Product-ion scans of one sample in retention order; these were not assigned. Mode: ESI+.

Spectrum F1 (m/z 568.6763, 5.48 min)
89.059/4
102.067/34
117.091/7
124.080/40
131.068/6
133.086/100
134.088/7
138.032/4
144.076/20
146.094/19
155.099/21
159.099/4
166.089/16
168.105/10
175.095/10
177.112/62
178.115/8
188.103/10
199.125/4
221.137/18
265.164/4
309.189/3
393.207/6
437.236/5
463.252/3
481.259/5
507.277/4
525.287/4

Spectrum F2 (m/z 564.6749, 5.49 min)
89.060/2
102.068/43
111.072/6
113.058/3
115.075/3
117.091/5
124.080/32
131.070/6
133.086/100
134.089/7
144.076/4
146.093/20
155.099/19
159.100/2
166.090/4
168.106/4
175.096/6
177.111/43
178.115/6
188.102/2
199.126/3
221.139/9

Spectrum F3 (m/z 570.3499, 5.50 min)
102.067/38
111.073/3
115.076/4
117.090/5
124.080/30
131.071/6
133.086/100
134.090/9
144.076/27
146.094/15
155.099/14
166.090/14
168.108/5
175.095/7
177.111/65
178.116/7
188.102/5
190.119/4
199.093/4
199.124/4
221.137/14
265.166/5
349.183/7
375.196/3
393.208/7
437.232/6
481.261/7
525.289/5

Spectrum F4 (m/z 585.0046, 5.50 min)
102.067/20
124.080/21
131.068/6
133.086/100
134.088/6
144.076/50
146.093/20
155.098/14
160.045/8
166.089/40
175.096/7
177.112/89
178.116/6
182.059/7
188.102/23
199.093/6
210.116/11
221.138/24
232.129/8
265.163/10
349.181/7
393.209/6
437.236/8
569.314/7

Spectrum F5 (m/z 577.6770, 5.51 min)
102.067/36
111.073/3
113.059/3
117.092/3
124.081/23
131.069/3
133.086/100
134.090/6
137.063/3
144.076/21
146.093/20
155.098/14
159.100/3
166.091/15
168.105/5
174.072/3
175.095/5
177.112/52
178.115/5
188.103/6
190.118/2
210.115/4
221.138/16
331.170/3
393.209/4
437.236/3
481.261/3
525.284/3

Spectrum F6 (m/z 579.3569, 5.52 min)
102.069/40
111.073/6
113.061/3
115.077/3
117.091/4
124.082/33
131.071/6
133.087/100
134.091/6
144.078/8
146.095/17
155.100/18
159.103/3
166.091/6
168.109/5
175.098/5
177.114/42
178.116/4
188.106/2
190.122/2
199.128/5
221.141/5
265.165/3

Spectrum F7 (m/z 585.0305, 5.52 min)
102.069/32
111.072/4
113.060/3
115.075/3
124.081/32
131.071/4
133.088/100
144.078/29
146.095/19
155.100/20
166.092/18
168.108/8
175.098/5
177.114/69
178.117/6
188.104/13
190.123/4
199.096/3
210.119/3
221.140/13
265.165/7
305.161/5
349.186/6
393.214/7
437.243/7
481.267/6
525.293/6
569.317/3

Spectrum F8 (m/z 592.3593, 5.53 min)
102.068/21
124.082/26
131.069/7
133.087/100
134.090/7
144.078/49
146.096/18
152.059/5
155.100/16
166.091/37
174.074/8
175.098/5
177.114/72
178.117/7
188.104/21
196.088/5
199.096/6
210.118/9
221.140/20
232.130/5
233.073/4
254.145/5
265.166/6
331.177/5
375.202/5
437.240/7
525.290/6
569.319/5

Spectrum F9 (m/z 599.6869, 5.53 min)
102.069/18
124.082/13
133.087/100
134.090/6
138.033/9
144.078/59
146.095/13
155.100/9
166.091/34
177.114/68
178.118/6
188.105/32
210.118/10
221.141/18
232.131/8
254.146/5
265.167/10
331.176/6
375.202/5
393.213/5
419.229/6
437.240/8
481.268/5
569.319/7

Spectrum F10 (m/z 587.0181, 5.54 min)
102.068/52
111.074/5
113.061/5
117.092/4
124.082/29
131.071/9
133.087/100
134.091/11
144.078/36
146.095/22
155.100/16
166.091/24
168.109/10
177.114/90
178.119/7
188.106/7
190.120/5
210.117/8
221.140/20
287.150/5
347.172/5
349.185/6
391.194/5
393.212/8
437.240/8
481.266/12
525.298/6
569.320/6

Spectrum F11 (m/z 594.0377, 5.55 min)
89.063/2
102.070/47
111.076/5
113.061/2
117.093/4
124.083/36
131.072/5
133.089/100
134.091/5
137.066/3
138.035/2
143.070/2
144.079/12
146.097/19
155.102/19
159.104/2
166.093/8
168.112/4
175.101/3
177.116/45
178.119/5
188.107/5
199.129/4
210.120/3
221.142/9
265.169/3

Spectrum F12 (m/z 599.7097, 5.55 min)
89.061/4
102.069/30
117.093/4
124.083/23
131.073/8
133.089/100
134.092/6
144.080/23
146.097/17
155.102/16
166.093/21
168.111/7
175.099/5
177.116/71
178.120/5
188.107/7
190.123/4
199.129/5
210.119/5
221.144/15
243.126/4
265.169/4
349.188/4
393.217/5
437.246/4
481.273/6
525.295/4
569.327/6

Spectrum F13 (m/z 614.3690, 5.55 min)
102.070/8
124.083/11
133.089/85
138.035/11
144.080/100
146.096/8
147.041/8
160.048/11
166.093/58
177.116/83
178.119/7
188.107/34
210.120/21
221.143/26
232.135/13
254.147/13
265.169/9
375.209/7
435.230/7
437.247/7
569.325/8

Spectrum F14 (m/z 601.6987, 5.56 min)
102.070/31
117.094/5
124.083/25
131.072/7
133.089/100
134.092/6
144.079/27
146.096/16
155.102/16
166.093/19
168.111/10
175.100/5
177.116/59
178.118/6
188.106/8
199.128/6
210.119/3
221.143/19
265.170/5
305.162/3
331.179/3
349.191/7
393.217/6
435.229/3
437.241/5
481.272/5
525.296/6
569.325/4

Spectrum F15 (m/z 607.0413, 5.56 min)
102.070/26
111.074/4
117.094/4
124.083/23
131.071/6
133.089/100
134.092/7
137.065/7
144.080/36
146.096/19
152.062/5
155.102/17
166.093/27
168.109/4
175.098/6
177.116/66
178.119/5
188.107/19
199.128/5
210.120/8
221.143/19
232.133/5
265.171/6
283.179/4
349.189/4
375.205/4
393.216/4
437.245/5

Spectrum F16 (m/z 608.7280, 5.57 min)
102.072/38
111.077/4
113.064/3
115.081/3
117.097/4
124.086/25
131.075/5
133.093/100
134.095/8
137.069/3
144.084/20
146.100/18
155.106/18
159.109/2
166.098/12
168.115/4
174.081/2
175.105/5
177.120/54
178.123/5
188.112/7
196.094/2
199.134/4
210.127/3
221.149/9
265.176/3
393.227/3
525.312/2

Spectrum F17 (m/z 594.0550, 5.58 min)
89.064/3
102.072/44
111.079/8
113.064/4
115.080/7
117.097/5
124.086/43
129.109/3
131.077/10
133.092/100
134.096/9
136.080/5
144.083/10
146.100/23
155.106/24
166.097/19
168.115/6
174.080/5
175.106/6
177.120/46
178.124/6
182.069/3
199.136/7
210.128/4
221.149/11
239.160/4
309.194/4
479.266/3

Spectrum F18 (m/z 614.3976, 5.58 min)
102.073/37
111.078/5
117.097/5
124.086/36
131.076/5
133.093/100
134.095/8
144.084/34
146.101/21
155.106/17
166.097/23
168.114/9
175.104/6
177.121/74
178.124/7
188.112/12
199.135/6
210.126/6
221.148/17
232.141/6
265.176/5
305.172/6
309.204/5
349.199/5
393.228/5
437.257/6
481.283/5
569.338/5

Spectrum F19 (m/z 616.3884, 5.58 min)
102.072/29
117.096/5
124.086/27
131.076/6
133.092/100
134.096/5
144.083/26
146.100/21
155.106/19
166.098/22
168.115/9
175.104/5
177.121/66
178.123/7
188.112/9
199.134/7
210.129/6
221.148/17
265.175/5
349.199/5
375.217/3
393.226/5
437.257/4
481.282/4
525.314/5
569.341/3
613.371/5
614.366/4

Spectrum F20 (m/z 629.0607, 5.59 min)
102.072/11
124.086/14
133.092/100
138.039/7
144.083/55
146.100/13
155.105/11
166.098/51
175.102/6
177.121/56
178.124/6
182.069/5
188.111/29
199.106/6
210.125/13
221.149/19
232.141/9
254.155/7
265.177/6
287.159/6
349.198/7
375.215/7
481.284/7
569.341/5
613.368/6

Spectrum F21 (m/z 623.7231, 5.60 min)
102.070/4
124.083/5
133.089/12
144.080/2
146.097/3
155.103/3
177.116/7
393.980/3
413.985/2
455.999/2
476.006/2
478.002/4
540.019/12
558.029/4
622.046/100

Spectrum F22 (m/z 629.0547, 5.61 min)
102.070/26
117.093/4
124.083/26
131.074/7
133.089/100
134.092/6
144.080/42
146.096/18
155.102/14
159.102/5
166.094/24
168.111/8
175.100/9
177.116/78
178.119/5
188.107/14
199.129/5
210.121/5
221.144/20
232.134/5
265.169/7
349.191/6
393.217/7
437.245/4
481.271/5
525.302/4
569.327/5
613.353/5

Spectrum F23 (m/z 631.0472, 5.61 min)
102.070/23
124.084/22
131.073/7
133.089/100
134.093/5
144.080/30
146.098/17
155.102/16
166.093/24
168.110/6
175.101/7
177.116/64
178.120/6
188.107/10
190.125/4
199.129/5
210.119/5
221.144/16
232.135/4
243.124/4
265.173/5
331.180/4
349.191/4
393.217/6
437.247/6
525.302/5
569.327/6
628.694/4

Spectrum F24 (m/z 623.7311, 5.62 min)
102.071/3
124.084/3
133.090/7
177.118/3
393.982/3
456.003/2
476.008/3
478.005/4
540.023/10
558.033/4
622.050/100

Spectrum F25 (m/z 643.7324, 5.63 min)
102.070/23
117.093/5
124.084/19
131.073/6
133.090/100
134.094/6
144.081/47
146.097/27
155.103/15
166.094/28
168.111/9
175.101/7
177.117/80
178.122/7
188.108/17
199.130/7
210.123/10
221.144/23
232.135/9
265.172/8
287.156/5
309.201/5
349.194/7
393.223/5
437.247/5
481.276/5
525.303/5
569.330/6

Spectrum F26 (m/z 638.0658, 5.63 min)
102.071/39
111.075/4
113.063/6
115.079/2
117.095/4
124.085/32
131.074/5
133.090/100
134.094/5
144.081/15
146.098/22
155.103/16
159.106/2
160.051/2
166.095/7
168.112/5
175.101/5
177.117/52
178.120/5
188.109/5
199.130/6
210.121/2
221.145/11
265.174/3
479.260/2

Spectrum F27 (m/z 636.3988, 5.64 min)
102.071/43
111.077/4
113.062/3
117.094/7
124.084/33
125.087/2
131.073/3
133.090/100
134.093/7
144.081/11
146.098/21
155.104/21
159.105/4
166.093/6
168.112/5
175.101/6
177.118/49
178.121/6
188.109/4
190.125/4
199.131/4
210.122/2
221.145/10
222.149/2
232.134/3
243.128/2
265.171/2
309.201/3

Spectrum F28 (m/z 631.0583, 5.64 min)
102.071/46
122.069/10
124.085/45
129.107/7
131.074/14
133.090/100
134.092/12
144.081/46
146.099/13
147.042/9
155.103/24
159.107/9
166.094/35
168.110/16
175.101/8
177.118/63
188.108/9
199.131/9
210.122/8
219.132/7
221.144/30
283.184/9
331.182/9
349.195/8
437.246/7
441.247/9
569.331/8
628.702/9

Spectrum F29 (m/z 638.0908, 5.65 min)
102.073/37
110.078/2
111.080/3
113.067/3
115.081/2
117.098/3
124.088/30
131.078/4
133.094/100
134.097/6
144.084/5
146.102/21
155.108/20
159.110/2
166.100/6
168.117/4
175.106/3
177.123/49
178.124/4
188.112/3
190.131/2
221.150/4
232.142/2
602.060/2

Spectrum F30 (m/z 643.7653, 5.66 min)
102.073/27
115.082/6
124.088/25
131.077/6
133.093/100
134.097/5
144.086/30
146.102/16
155.108/23
166.100/17
168.116/7
175.106/6
177.122/63
178.126/6
188.115/12
190.129/9
221.152/18
222.156/4
232.145/6
265.181/5
287.164/4
349.207/5
375.219/4
393.235/6
437.264/6
481.289/6
482.289/4
569.345/6

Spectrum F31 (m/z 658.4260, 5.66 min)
102.073/27
122.070/5
124.088/20
131.078/7
133.093/100
134.098/6
144.085/31
146.102/23
155.108/18
166.099/29
168.115/6
175.106/6
177.122/65
178.126/9
188.115/13
199.136/9
210.129/6
221.152/21
232.142/5
243.135/5
265.182/5
309.206/5
349.203/5
393.231/7
437.261/4
481.291/7
569.353/5
613.377/4

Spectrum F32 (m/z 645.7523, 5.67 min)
102.074/34
117.096/7
120.086/7
122.069/7
124.088/38
131.078/14
133.094/100
134.096/7
136.083/7
144.085/45
146.102/38
155.107/13
166.100/31
168.118/12
175.107/6
177.123/62
188.114/19
221.150/10
243.135/8
276.171/6
349.205/11
375.217/8
393.235/6
419.251/6
437.260/8
481.281/11
525.316/7
643.727/7

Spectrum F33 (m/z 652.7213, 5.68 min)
102.066/38
111.072/4
113.059/2
115.075/2
117.090/5
120.079/2
124.080/33
129.100/2
131.069/4
133.084/100
134.087/9
144.075/9
146.092/21
155.098/13
159.100/3
166.088/5
168.105/7
175.094/5
177.110/43
178.114/5
188.099/4
199.124/4
219.122/3
221.136/7
222.138/2
283.169/3

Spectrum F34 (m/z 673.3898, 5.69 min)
102.066/20
117.090/5
124.079/20
131.067/6
133.085/100
134.088/7
144.075/43
146.092/24
155.097/19
159.099/5
166.088/29
168.106/10
175.095/7
177.110/74
188.100/19
190.116/5
199.093/5
210.113/9
221.136/27
232.125/8
254.138/7
265.161/7
287.143/5
393.204/5
481.255/7
525.281/5
569.312/5
613.333/5

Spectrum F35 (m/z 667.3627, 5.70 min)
89.053/3
102.061/44
110.063/3
111.066/6
113.052/4
115.068/3
117.083/5
120.073/3
124.073/36
131.062/5
133.078/100
134.081/6
135.092/4
144.069/10
146.085/22
155.089/21
159.092/2
166.080/8
168.095/5
175.084/4
177.101/45
178.105/3
188.090/3
199.115/4
210.107/2
219.109/3
221.124/11
621.989/4

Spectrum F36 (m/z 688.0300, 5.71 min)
89.054/6
102.061/31
111.068/5
113.053/6
115.068/5
124.073/28
133.078/100
134.081/6
144.068/42
146.084/17
155.089/18
166.080/28
168.097/9
175.086/8
177.101/63
178.105/7
188.091/22
199.113/5
210.103/8
219.107/5
221.126/22
232.115/7
265.148/6
309.170/5
437.206/7
481.228/6
569.279/6
657.321/7

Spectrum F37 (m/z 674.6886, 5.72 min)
102.061/40
111.067/6
117.083/12
124.073/31
129.095/7
133.078/100
134.081/10
136.068/12
138.022/6
144.067/39
146.084/21
155.091/18
166.080/26
168.095/14
177.101/71
188.091/17
199.110/7
201.102/7
210.101/7
221.125/25
258.092/6
265.149/6
283.158/7
287.127/12
331.159/7
375.179/7
657.321/6
672.995/8

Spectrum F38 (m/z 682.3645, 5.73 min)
102.060/44
111.066/6
113.052/3
114.053/3
115.067/2
117.081/5
124.071/27
131.061/9
133.076/100
134.079/5
144.066/6
146.083/21
155.088/23
159.087/6
166.077/9
168.094/5
175.084/5
177.100/42
178.101/4
188.092/3
190.102/4
196.072/3
196.111/3
199.110/7
219.109/4
221.121/8
265.145/4
393.185/3

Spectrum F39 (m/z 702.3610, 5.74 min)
102.060/23
117.082/8
124.072/30
131.061/5
133.076/100
134.080/6
138.023/6
144.066/47
146.082/20
155.087/15
166.078/35
168.094/12
175.083/8
177.099/67
178.104/8
188.089/28
199.079/4
199.110/7
210.102/8
221.122/23
232.111/6
265.145/6
283.153/5
309.168/7
349.159/6
391.162/6
393.182/5
437.206/5

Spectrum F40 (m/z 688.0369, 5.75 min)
102.060/39
111.065/9
117.081/11
120.075/11
122.055/10
124.071/19
129.095/10
133.076/100
134.080/8
144.066/53
146.084/17
155.087/22
166.078/28
168.094/13
175.082/15
177.099/98
178.101/11
188.090/35
199.111/11
210.099/14
221.123/26
244.113/8
265.148/8
393.179/9
481.225/15
539.961/14
569.274/9
601.979/12

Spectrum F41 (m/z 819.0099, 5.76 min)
110.064/20
120.072/28
171.101/25
181.092/5
185.079/5
199.094/33
200.097/4
203.089/7
209.089/13
221.097/16
231.082/4
238.113/4
266.107/5
282.126/14
300.135/14
318.144/100
319.148/16
320.150/4
337.138/5
337.176/23
338.178/5
365.168/19
366.170/4
408.207/10
436.201/15
437.203/4
465.203/10
622.252/8

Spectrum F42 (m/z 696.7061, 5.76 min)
102.060/33
111.067/6
113.051/5
117.083/11
124.071/43
125.074/3
131.063/8
133.077/100
134.080/6
136.065/3
144.067/14
146.084/28
153.069/4
155.089/24
159.090/3
166.078/9
168.097/11
175.084/5
177.100/49
178.103/4
188.092/3
190.107/3
199.112/5
221.124/12
265.146/5
331.144/4
437.208/4
481.218/4

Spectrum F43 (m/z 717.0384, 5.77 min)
102.061/25
113.052/4
117.084/6
124.072/24
131.058/4
133.077/100
134.080/7
144.066/47
146.083/17
155.088/14
159.088/5
166.078/29
168.095/10
175.085/7
177.100/72
178.105/5
188.090/19
190.106/6
199.110/11
210.102/14
221.123/22
232.114/11
254.126/6
265.146/9
349.158/4
481.231/5
657.321/4
701.343/4

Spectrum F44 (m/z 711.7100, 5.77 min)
102.060/36
110.065/3
111.066/3
113.050/4
115.067/4
117.082/6
124.072/37
131.063/9
133.077/100
134.081/7
144.067/10
146.084/26
155.087/23
159.090/3
166.079/13
168.095/7
175.084/8
177.100/50
178.103/4
182.047/3
188.091/8
199.111/6
219.108/3
221.123/12
222.125/4
232.113/5
243.134/2
265.145/5

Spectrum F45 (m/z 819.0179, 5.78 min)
110.065/28
120.073/29
121.077/4
171.103/27
181.095/7
185.081/7
199.096/38
200.098/5
203.090/7
209.091/12
221.100/14
231.082/6
266.109/4
282.128/16
300.138/16
318.147/100
319.151/16
337.144/5
337.178/20
338.182/5
365.172/20
366.174/5
408.211/11
436.205/18
437.206/5
465.209/9
493.222/6
622.256/7

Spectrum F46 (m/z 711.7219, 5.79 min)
102.061/60
110.063/7
113.054/6
115.070/5
117.084/9
120.074/10
124.073/54
129.095/6
131.060/7
133.078/100
134.081/14
136.067/7
142.083/6
144.068/14
146.084/26
155.090/35
159.087/5
166.080/17
168.097/9
175.086/8
177.102/59
178.104/8
190.107/8
199.116/7
210.101/6
221.126/20
266.109/5
622.252/5

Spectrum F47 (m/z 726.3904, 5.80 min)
89.054/4
102.061/34
111.067/6
113.053/2
117.083/7
124.073/30
131.063/7
133.078/100
134.082/8
144.069/10
146.085/24
155.089/21
159.091/3
164.095/4
166.080/7
168.097/9
175.085/6
177.101/43
178.103/3
188.091/5
190.108/3
199.114/6
219.108/3
221.125/12
232.116/4
254.126/3
265.149/5
437.210/3

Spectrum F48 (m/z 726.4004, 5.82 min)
102.062/39
111.066/7
113.054/5
115.071/5
117.084/7
124.074/35
129.096/9
131.064/9
133.079/100
134.082/5
144.068/17
146.086/27
155.090/28
159.095/8
166.055/4
166.079/7
168.100/9
175.088/10
177.103/56
178.105/6
188.091/6
199.115/8
209.096/5
210.105/6
212.122/6
219.109/5
221.125/10
724.011/5

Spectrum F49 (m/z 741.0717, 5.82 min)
102.062/37
110.063/5
111.068/8
115.068/4
117.085/6
120.074/5
124.074/38
131.063/6
133.079/100
134.082/6
144.069/14
146.086/25
155.091/14
159.092/5
166.081/9
168.096/14
175.088/6
177.103/81
178.104/4
188.093/5
190.107/7
199.113/7
210.103/5
219.114/5
221.126/15
265.150/6
309.173/5
318.148/4

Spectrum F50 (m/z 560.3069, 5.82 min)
102.062/42
111.067/7
113.054/5
117.085/5
124.074/40
125.079/4
131.063/5
133.079/100
134.082/9
137.055/4
138.025/6
144.069/25
146.086/23
155.090/12
166.081/12
168.098/7
175.085/6
177.103/54
178.105/6
188.092/8
190.109/7
221.125/15
265.154/5
349.162/5
393.188/10
437.211/5
481.236/5
525.261/6

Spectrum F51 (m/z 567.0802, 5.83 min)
102.066/57
111.069/5
113.058/3
115.073/4
117.088/6
124.078/50
131.067/6
133.083/100
134.085/8
138.030/4
144.074/15
146.091/29
155.095/14
159.098/3
160.041/4
166.086/9
168.103/7
174.069/3
175.092/8
177.108/59
178.111/5
182.056/4
188.098/6
190.115/4
196.082/3
199.121/4
221.134/8
481.251/4

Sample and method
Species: Homo sapiens
Acquired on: maXis
Study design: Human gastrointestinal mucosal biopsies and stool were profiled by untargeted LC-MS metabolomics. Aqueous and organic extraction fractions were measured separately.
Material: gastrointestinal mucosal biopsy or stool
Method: aqueous extract, maXis
Dataset: Human dataset
Keywords: Human, Gastrointestinal tract
